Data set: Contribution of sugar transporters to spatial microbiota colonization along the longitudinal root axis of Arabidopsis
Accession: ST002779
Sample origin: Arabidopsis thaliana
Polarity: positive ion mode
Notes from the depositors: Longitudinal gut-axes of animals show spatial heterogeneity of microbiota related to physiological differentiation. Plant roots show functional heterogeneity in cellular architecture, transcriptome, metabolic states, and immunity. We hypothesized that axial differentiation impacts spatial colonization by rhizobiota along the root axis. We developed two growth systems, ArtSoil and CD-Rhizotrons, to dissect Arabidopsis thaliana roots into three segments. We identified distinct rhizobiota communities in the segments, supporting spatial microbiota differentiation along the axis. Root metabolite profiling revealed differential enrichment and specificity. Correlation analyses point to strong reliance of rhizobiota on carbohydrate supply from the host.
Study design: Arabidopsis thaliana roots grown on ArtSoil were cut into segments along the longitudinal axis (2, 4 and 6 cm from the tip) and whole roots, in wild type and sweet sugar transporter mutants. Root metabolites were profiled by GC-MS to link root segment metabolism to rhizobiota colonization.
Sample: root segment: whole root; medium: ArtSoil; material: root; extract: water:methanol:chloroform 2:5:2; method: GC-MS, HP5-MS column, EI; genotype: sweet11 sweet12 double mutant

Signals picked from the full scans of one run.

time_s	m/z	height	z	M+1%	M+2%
321	73.1	3.5e5	1	11	-
321	200.1	3.2e5	1	12	4
321	108.0	4.0e4	1	11	-
321	89.0	3.9e4	-	-	-
321	199.0	3.1e4	-	-	-
321	81.0	1.7e4	1	5	12
323	147.0	3.3e5	1	17	8
323	191.1	4.8e4	1	17	-
323	103.0	3.1e4	-	-	-
323	66.0	1.8e4	-	-	-
324	221.1	2.4e5	1	24	13
324	281.0	9.6e4	1	28	19
324	263.1	6.2e4	1	27	27
324	205.0	2.3e4	-	-	-
324	175.0	1.8e4	1	19	21
324	133.0	1.8e4	-	-	-
324	207.0	1.7e4	1	20	13
324	262.1	1.5e4	-	-	-
334	113.0	3.7e4	1	11	7
338	281.0	7.4e4	1	29	18
340	104.0	2.6e4	1	13	-
340	89.0	2.6e4	1	11	-
340	74.1	2.1e4	-	-	-
340	119.1	1.8e4	1	12	7
348	102.1	4.9e4	-	-	-
350	147.1	3.5e5	1	15	9
350	132.1	2.4e4	-	-	-
350	163.0	1.7e4	1	16	9
350	89.0	1.7e4	1	12	-
352	131.1	5.1e4	-	-	-
356	152.0	2.1e5	1	14	5
356	166.1	3.2e4	-	-	-
356	167.1	2.6e4	1	19	4
358	207.0	6.9e5	1	21	13
358	73.1	2.4e5	1	10	-
358	295.1	2.2e5	1	32	19
358	191.0	3.6e4	1	21	-
358	279.1	2.6e4	1	29	21
368	151.0	1.4e4	1	16	7
370	207.0	5.4e5	1	22	13
370	73.1	2.4e5	1	9	-
370	295.1	1.5e5	1	31	19
370	191.0	2.7e4	1	22	-
370	279.1	1.8e4	1	31	23
370	184.0	4.8e4	1	11	5
370	199.0	6.0e4	1	13	5
370	110.0	2.1e4	1	5	-
372	147.1	3.2e5	1	16	9
372	117.1	2.1e5	1	13	5
372	73.1	2.0e5	1	9	-
372	190.1	6.2e4	-	-	-
372	66.0	2.0e4	-	-	-
373	191.1	6.1e4	1	23	8
373	219.1	2.3e4	1	18	11
373	133.0	1.9e4	-	-	-
378	173.1	2.7e4	1	15	6
382	177.1	1.9e4	-	-	-
382	205.0	1.6e4	1	19	-
397	201.1	4.8e4	1	17	5
397	83.1	1.7e4	1	11	-
400	244.0	2.0e4	1	22	9
401	116.1	2.5e5	1	12	5
401	73.1	1.0e5	-	-	-
411	225.1	3.7e4	1	23	13
411	240.0	3.7e4	1	18	8
411	155.0	3.2e4	1	15	9
411	332.1	2.5e4	1	26	13
411	278.1	1.9e4	1	28	14
411	221.1	1.9e4	1	23	15
411	105.0	1.5e4	-	-	-
412	102.1	4.3e4	-	-	-
412	83.1	3.5e4	1	12	5
412	87.1	1.8e4	-	-	-
412	169.1	4.2e4	1	12	-
412	154.1	3.8e4	-	-	-
412	97.1	3.5e4	1	12	5
412	139.1	1.6e4	-	-	-
412	82.1	1.5e4	-	-	-
415	281.0	2.4e4	1	27	18
416	83.1	3.6e4	-	-	-
416	169.1	4.0e4	1	12	-
416	154.1	3.7e4	1	13	-
416	97.1	3.4e4	1	13	-
416	87.1	1.7e4	-	-	-
416	139.1	1.5e4	1	18	-
416	126.1	1.5e4	-	-	-
419	84.1	6.9e4	1	7	-
419	265.1	5.5e4	1	15	6
419	226.1	4.0e4	1	15	4
419	183.1	3.5e4	-	-	-
419	211.1	2.0e4	-	-	-
419	142.1	1.9e4	-	-	-
420	73.1	1.1e5	1	10	-
420	148.0	2.7e4	-	-	-
420	149.1	1.5e4	1	12	-
422	225.0	1.5e4	-	-	-
424	152.0	6.0e4	1	13	4
424	167.0	2.1e4	1	16	-
427	147.1	3.9e6	1	18	9
427	73.1	2.2e6	1	11	10
